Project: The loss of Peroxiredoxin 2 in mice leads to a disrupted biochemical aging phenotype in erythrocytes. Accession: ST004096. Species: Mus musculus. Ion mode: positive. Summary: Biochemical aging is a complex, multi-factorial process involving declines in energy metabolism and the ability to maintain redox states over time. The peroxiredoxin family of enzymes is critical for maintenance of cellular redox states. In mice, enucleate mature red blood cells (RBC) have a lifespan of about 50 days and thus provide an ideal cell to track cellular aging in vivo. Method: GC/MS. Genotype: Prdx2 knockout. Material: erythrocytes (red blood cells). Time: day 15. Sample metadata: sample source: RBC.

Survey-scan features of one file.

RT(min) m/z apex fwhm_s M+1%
10.73 200.2 2.4e5 1 -
10.73 155.3 2.3e5 1 -
10.73 86.1 2.2e5 1 -
10.73 146.4 2.2e5 2 -
10.73 59.1 2.1e5 1 -
10.73 130.1 1.7e5 1 -
10.73 214.2 1.6e5 1 -
10.73 117.1 1.4e5 1 -
10.73 77.1 1.3e5 2 -
10.73 131.1 1.3e5 1 -
10.73 129.2 1.3e5 1 -
10.73 114.2 1.1e5 1 -
10.73 140.1 1.0e5 1 -
10.73 132.0 1.0e5 1 -
10.73 172.0 8.9e4 2 -
10.73 112.0 7.3e4 1 -
10.73 57.1 7.1e4 1 -
10.73 191.3 7.0e4 2 -
10.73 141.9 6.9e4 1 -
10.73 160.2 6.9e4 1 -
10.73 186.1 6.8e4 1 -
10.73 219.2 6.6e4 1 -
10.73 82.0 6.5e4 1 -
10.73 215.1 6.3e4 1 -
10.73 76.1 6.1e4 2 -
10.73 201.1 6.1e4 1 -
10.73 116.2 6.0e4 2 -
10.73 70.1 5.9e4 2 -
10.74 127.5 1.1e5 2 -
10.74 172.7 8.5e4 1 -
10.74 99.2 6.8e4 1 -
10.74 205.8 6.8e4 3 -
10.74 202.3 6.3e4 1 -
10.74 209.2 8.1e4 4 -
10.75 76.7 7.2e4 2 -
10.75 299.1 6.2e4 2 -
10.76 281.2 1.5e5 1 -
10.76 205.2 5.8e4 3 -
10.77 206.4 8.2e4 3 -
10.77 281.1 9.2e4 3 -
10.78 96.3 1.0e5 1 -
10.79 117.2 6.3e4 1 -
10.79 129.1 7.5e4 1 -
10.82 206.4 7.5e4 1 -
10.82 56.2 7.9e4 3 -
10.84 74.3 6.3e4 3 -
10.85 209.1 1.1e5 3 -
10.85 205.8 6.9e4 2 -
10.85 206.3 9.0e4 2 -
10.85 132.8 6.8e4 5 -
10.88 129.2 6.3e4 1 -
10.88 299.2 9.2e4 1 24
10.89 145.4 5.9e4 1 -
10.89 72.4 8.5e4 6 -
10.91 281.2 1.2e5 2 -
10.91 208.9 7.4e4 2 -
10.91 193.1 6.7e4 1 18
10.91 148.1 6.5e4 2 -
10.91 71.2 6.4e4 1 -
10.92 133.1 8.4e4 4 -
10.92 221.1 7.8e4 1 -
10.94 148.1 7.3e4 1 -
10.95 299.3 1.1e5 2 27
10.95 96.3 7.3e4 2 -
10.96 76.9 7.5e4 1 -
10.96 76.1 6.9e4 2 -
10.97 191.1 9.7e4 4 -
10.97 149.0 9.5e4 2 -
10.99 204.2 6.7e4 2 -
10.99 205.0 6.6e4 1 -
10.99 281.0 7.7e4 4 -
11.02 56.0 5.8e4 1 -
11.03 149.1 6.0e4 1 -
11.04 77.1 9.6e4 2 -
11.06 96.1 7.0e4 4 -
11.06 148.1 1.1e5 2 -
11.09 205.7 5.8e4 5 -
11.10 76.9 8.3e4 3 -
11.10 72.1 7.4e4 3 -
11.11 93.1 5.8e4 1 -
11.12 217.2 2.3e5 1 -
11.12 191.1 7.3e4 3 -
11.12 218.2 6.6e4 1 -
11.14 209.1 1.0e5 4 -
11.15 280.7 6.1e4 2 -
11.16 96.1 8.0e4 4 -
11.17 74.3 9.4e4 5 -
11.17 72.0 8.9e4 3 -
11.18 77.2 8.7e4 3 -
11.19 206.0 8.7e4 4 -
11.19 281.1 1.0e5 3 -
11.21 243.2 7.7e4 3 -
11.21 281.4 7.7e4 2 -
11.21 149.3 5.9e4 2 -
11.22 76.9 7.2e4 2 -
11.22 133.0 8.4e4 2 -
11.23 206.6 2.2e5 3 -
11.23 74.0 6.9e4 3 -
11.24 77.1 1.3e5 1 -
11.24 209.1 1.2e5 2 -
11.24 96.0 5.9e4 2 -
11.26 146.4 6.5e4 2 -
11.26 96.0 6.7e4 1 -
11.27 206.3 9.0e4 4 -
11.27 55.0 7.1e4 1 -
11.29 72.1 6.8e4 3 -
11.30 209.1 1.0e5 1 -
11.31 281.2 9.5e4 5 -
11.31 191.1 6.6e4 6 -
11.31 206.2 8.0e4 1 -
11.32 206.5 1.1e5 3 -
11.32 72.5 8.4e4 2 -
11.34 147.9 6.0e4 2 -
11.35 208.6 7.3e4 2 -
11.35 299.2 1.5e5 2 32
11.35 146.2 1.4e5 2 -
11.35 132.8 1.3e5 2 -
11.35 115.1 1.2e5 1 -
11.35 311.7 8.5e4 1 -
11.35 68.1 6.2e4 1 -
11.35 316.2 5.9e4 2 -
11.36 72.1 2.6e5 1 -
11.36 128.4 2.1e5 1 -
11.36 69.1 1.9e5 1 -
11.36 312.8 1.8e5 2 -
11.36 312.4 1.5e5 1 -
11.36 133.3 1.4e5 1 -
11.36 130.0 1.4e5 1 -
11.36 71.1 1.3e5 1 -
11.36 201.3 1.1e5 1 -
11.36 97.1 1.1e5 1 -
11.36 285.4 9.2e4 1 -
11.36 83.3 8.4e4 1 -
11.36 184.9 8.1e4 1 -
11.36 67.1 7.6e4 1 -
11.36 269.3 7.5e4 2 -
11.36 56.2 7.0e4 1 -
11.36 61.0 7.0e4 1 -
11.36 84.1 6.3e4 1 -
11.36 82.4 6.0e4 2 -
11.36 95.3 5.8e4 1 -
11.36 98.0 7.2e4 1 -
11.36 68.4 6.3e4 1 -
11.39 95.8 6.8e4 2 -
11.40 146.4 9.3e4 1 -
11.40 149.2 7.4e4 1 -
11.41 132.9 7.9e4 1 -
11.42 148.1 7.1e4 6 -
11.43 206.3 7.3e4 4 -
11.44 96.2 6.9e4 4 -
11.46 74.1 6.8e4 3 -
11.46 191.1 1.0e5 2 -
11.50 75.3 1.1e5 3 -
11.51 209.2 1.2e5 1 -
11.51 206.4 7.2e4 1 -
11.53 206.0 9.1e4 4 -
11.53 148.0 1.2e5 2 -
11.54 72.5 1.8e5 2 -
11.54 218.2 1.8e5 1 -
11.54 133.1 1.3e5 1 -
11.54 265.2 1.2e5 1 23
11.54 216.0 1.1e5 1 -
11.54 102.9 8.1e4 1 -
11.54 148.3 7.8e4 3 -
11.54 221.2 7.0e4 3 27
11.54 203.1 6.9e4 2 -
11.54 189.8 6.6e4 2 -
11.54 304.3 6.5e4 1 -
11.54 205.1 6.4e4 2 -
11.54 204.2 1.8e5 2 -
11.54 190.2 7.7e4 2 -
11.54 149.2 6.8e4 2 -
11.55 146.4 1.1e5 7 -
11.56 69.1 6.2e4 6 -
11.57 191.3 6.1e4 2 -
11.60 95.9 7.3e4 3 -
11.60 145.6 6.8e4 1 -
11.61 77.0 1.6e5 2 -
11.62 104.1 2.5e5 1 -
11.62 78.1 2.3e5 1 -
11.62 134.1 1.8e5 1 -
11.62 119.1 1.7e5 1 -
11.62 79.0 1.5e5 1 -
11.62 56.1 1.5e5 1 -
11.62 65.1 1.5e5 2 -
11.62 85.0 1.3e5 1 -
11.62 117.2 1.3e5 1 -
11.62 132.1 1.1e5 2 -
11.62 70.2 1.1e5 2 -
11.62 96.2 1.1e5 2 -
11.62 103.2 1.0e5 1 -
11.62 106.1 9.4e4 1 -
11.62 267.0 8.7e4 1 -
11.62 148.2 7.7e4 6 -
11.62 232.3 7.6e4 1 -
11.62 118.2 6.8e4 1 -
11.62 115.0 6.5e4 2 -
11.62 120.1 6.2e4 1 -
11.62 69.1 1.4e5 2 -
11.62 148.0 1.0e5 2 -
11.62 89.3 1.0e5 1 -
11.62 132.5 6.6e4 3 -
11.62 67.1 6.4e4 2 -
11.63 77.2 1.1e5 3 -
11.65 191.0 8.6e4 1 -
11.66 209.1 8.1e4 5 -
11.68 206.6 2.0e5 3 -
11.68 74.1 6.7e4 3 -
11.70 282.3 6.4e4 2 -
11.72 146.5 8.4e4 4 -
11.73 281.0 7.3e4 3 -
11.73 74.1 7.1e4 5 -
11.75 149.2 6.3e4 3 -
11.75 76.9 9.2e4 2 -
11.76 299.2 1.6e5 3 32
11.77 209.1 1.1e5 2 18
11.77 96.1 8.2e4 2 -
11.78 190.8 7.2e4 2 -
11.78 93.0 6.6e4 3 -
11.79 206.5 8.8e4 3 -
11.80 191.2 7.8e4 3 -
11.80 148.0 6.2e4 1 -
11.81 149.2 5.9e4 2 -
11.82 76.0 6.0e4 2 -
11.82 327.1 1.8e5 1 -
11.82 327.6 1.0e5 1 -
11.83 191.2 9.9e4 1 -
11.83 72.3 8.6e4 3 -
11.83 146.6 1.3e5 1 -
11.84 193.1 7.2e4 3 -
11.84 282.1 5.9e4 1 -
11.85 211.1 6.4e4 3 -
11.85 267.2 6.3e4 1 -
11.85 77.1 8.5e4 4 -
11.90 66.0 6.4e4 1 -
11.92 192.1 6.2e4 3 -
11.92 296.6 1.7e5 1 -
11.92 253.1 1.1e5 1 -
11.92 217.2 1.1e5 1 18
11.92 242.9 8.3e4 1 -
11.92 283.2 7.5e4 2 -
11.92 285.1 6.2e4 2 31
11.92 387.2 2.6e5 1 42
11.92 225.1 1.4e5 1 -
11.92 74.1 1.3e5 1 -
11.92 133.1 1.3e5 1 -
11.92 209.2 1.1e5 2 -
11.92 132.5 8.9e4 2 -
11.92 191.0 8.8e4 7 -
11.92 282.2 7.1e4 1 -
11.92 227.0 7.0e4 2 -
11.92 210.2 6.1e4 2 -
11.92 55.2 5.9e4 3 -
11.92 131.1 5.9e4 3 -
11.93 77.0 1.2e5 1 -
11.93 314.1 1.1e5 1 -
11.93 135.1 6.7e4 1 -
11.93 280.9 6.4e4 3 -
11.93 93.1 6.3e4 1 -
11.95 69.0 7.4e4 3 -
11.95 148.1 6.9e4 2 -
11.95 55.0 6.2e4 2 -
11.95 56.1 1.1e5 1 -
11.95 55.3 7.4e4 2 -
11.96 96.1 8.2e4 2 -
11.97 206.3 1.2e5 2 -
11.97 96.3 5.9e4 2 -
11.97 95.3 6.1e4 2 -
11.99 209.1 1.2e5 4 -
12.00 282.3 6.6e4 1 -
12.00 221.1 7.5e4 1 -
12.00 285.2 6.5e4 1 -
12.01 342.3 1.7e5 1 -
12.01 343.2 1.3e5 1 -
12.01 398.2 7.6e4 1 -
12.01 315.1 2.2e5 1 27
12.01 227.2 2.0e5 1 -
12.01 243.2 1.7e5 1 20
12.01 300.2 1.4e5 1 -
12.01 191.2 1.3e5 3 -
12.01 133.0 1.2e5 1 -
12.01 217.2 1.1e5 1 -
12.01 190.7 9.8e4 1 -
12.01 242.0 9.7e4 1 -
12.01 344.2 9.6e4 1 20
12.01 129.2 8.6e4 1 -
12.01 131.1 7.1e4 1 -
12.01 255.3 6.8e4 1 -
12.01 341.3 6.6e4 2 -
12.01 156.1 5.9e4 1 -
12.02 211.1 2.2e5 1 18
12.02 305.2 8.0e4 1 28
12.02 239.3 7.7e4 2 25
12.02 193.2 7.1e4 3 -
12.04 79.0 9.6e4 1 -
12.04 337.0 8.3e4 2 -
12.04 121.2 7.2e4 1 -
12.04 67.1 1.7e5 2 -
12.04 337.4 1.2e5 2 -
12.04 148.8 8.5e4 1 -
12.04 68.2 7.5e4 1 -
12.04 338.2 6.5e4 2 -
12.04 135.3 6.5e4 1 -
12.05 339.5 1.4e5 1 -
12.06 74.2 2.0e5 2 -
12.06 69.1 1.6e5 1 -
12.06 83.1 1.2e5 1 -
12.06 128.1 1.1e5 1 -
12.06 115.9 1.0e5 1 -
12.06 131.1 1.0e5 1 -
12.06 93.0 8.3e4 4 -
12.06 70.1 8.2e4 1 -
12.06 97.3 7.2e4 1 -
12.06 80.4 6.8e4 2 -
12.06 145.1 2.1e5 1 -
12.06 77.0 1.7e5 2 -
12.06 96.1 1.6e5 3 -
12.06 81.1 1.6e5 3 -
12.06 95.1 1.5e5 2 -
12.06 133.1 1.3e5 1 -
12.06 132.0 1.2e5 1 -
12.06 57.1 1.0e5 1 -
12.06 54.1 1.0e5 2 -
12.06 116.4 9.3e4 3 -
12.06 56.1 8.7e4 1 -
12.06 340.3 8.5e4 1 -
12.06 146.2 8.2e4 2 -
12.06 130.0 7.9e4 1 -
12.06 84.1 7.4e4 1 -
12.06 98.3 7.3e4 1 -
12.06 143.1 6.9e4 1 -
12.06 110.1 6.6e4 2 -
12.06 59.1 6.0e4 1 -
12.07 217.2 9.6e4 1 -
12.07 193.2 6.8e4 1 -
12.07 123.1 6.7e4 2 -
12.07 206.3 8.1e4 2 -
12.07 97.1 7.9e4 2 -
12.07 149.2 6.7e4 3 -
12.09 281.1 1.3e5 3 31
12.09 341.2 6.0e4 2 -
12.13 221.1 7.4e4 1 -
12.14 209.1 7.8e4 2 -
12.14 128.4 9.8e4 1 -
12.15 116.2 2.5e5 1 -
12.15 133.1 1.1e5 2 -
12.15 144.3 1.1e5 2 -
12.15 297.4 1.0e5 2 -
12.15 67.1 8.8e4 2 -
12.15 115.3 8.6e4 2 -
12.15 71.3 8.2e4 2 -
12.15 105.1 7.1e4 2 -
12.15 312.9 6.7e4 1 -
12.15 97.1 6.5e4 2 -
12.15 81.1 5.9e4 2 -
12.15 72.2 1.9e5 1 -
12.15 69.1 1.6e5 1 -
12.15 57.1 1.5e5 1 -
12.15 146.2 1.3e5 2 -
12.15 130.1 1.2e5 1 -
12.15 71.1 9.9e4 2 -
12.15 312.5 8.9e4 2 -
12.15 56.1 8.6e4 1 -
12.15 95.1 8.4e4 2 -
12.15 134.2 7.7e4 1 -
12.15 96.9 7.5e4 4 -
12.15 201.2 7.1e4 2 -
12.15 257.2 7.1e4 1 -
12.15 61.1 6.1e4 2 -
12.15 79.2 5.8e4 2 -
12.16 342.8 1.2e5 2 -
12.19 206.1 6.4e4 1 -
12.19 116.2 6.4e4 2 -
12.19 72.6 9.9e4 2 -
12.20 280.9 7.6e4 2 -
12.20 94.8 6.1e4 2 -
12.21 95.1 7.6e4 2 -
12.24 299.1 9.6e4 3 -
12.24 221.1 7.7e4 2 -
12.24 69.1 7.4e4 3 -
12.25 206.4 1.1e5 4 -
12.25 148.3 6.8e4 2 -
12.27 341.0 7.3e4 1 -
12.27 72.3 6.5e4 3 -
12.29 145.0 6.7e4 3 -
12.29 77.5 5.8e4 2 -
12.31 96.0 7.8e4 6 -
12.33 206.0 8.1e4 4 -
12.35 217.3 1.6e5 2 24
12.35 191.1 1.2e5 1 -
12.35 203.4 7.9e4 1 -
12.35 146.2 6.8e4 2 -
12.36 216.9 8.4e4 2 -
12.36 148.2 7.2e4 4 -
12.36 282.2 7.2e4 2 -
12.36 221.1 7.9e4 2 -
12.36 96.2 8.3e4 3 -
12.38 91.1 7.5e4 1 -
12.38 209.1 1.2e5 2 -
12.39 206.6 2.0e5 2 -
